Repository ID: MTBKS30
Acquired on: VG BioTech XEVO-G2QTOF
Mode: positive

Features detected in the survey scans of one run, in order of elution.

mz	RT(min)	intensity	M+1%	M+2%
233.946	1.11	1.3e2	-	-
102.092	1.11	1.0e2	-	-
89.024	1.12	2.5e2	-	-
158.958	1.12	1.8e2	-	-
278.936	1.13	1.2e2	-	-
251.078	1.13	1.2e2	-	-
393.992	1.13	1.2e2	-	-
131.033	1.14	2.9e2	-	-
130.051	1.14	2.8e2	-	-
182.984	1.14	1.2e2	-	-
229.971	1.14	2.3e2	-	-
147.032	1.14	1.7e2	-	-
251.066	1.14	1.6e2	-	-
128.951	1.15	2.5e2	-	-
101.024	1.15	2.4e2	-	-
335.964	1.15	2.1e2	-	-
130.965	1.16	2.9e2	-	-
380.979	1.16	1.9e2	-	-
310.090	1.16	1.8e2	-	-
363.972	1.16	1.6e2	-	-
279.029	1.16	1.0e2	-	-
158.962	1.16	3.0e2	-	-
72.084	1.16	2.2e2	-	-
344.920	1.16	2.2e2	-	-
95.011	1.16	2.0e2	-	-
391.973	1.16	1.8e2	-	-
343.925	1.17	1.9e2	-	-
134.043	1.17	1.1e2	-	-
72.081	1.20	2.9e2	-	-
780.892	1.20	1.4e2	-	-
124.039	1.22	3.1e2	-	-
204.019	1.22	1.9e2	-	-
336.940	1.22	1.3e2	-	-
130.027	1.22	1.2e2	-	-
431.938	1.23	1.7e2	-	-
98.987	1.23	1.5e2	-	-
136.059	1.23	1.4e2	-	-
381.074	1.23	1.3e2	-	-
115.001	1.23	1.2e2	-	-
492.910	1.23	1.2e2	-	-
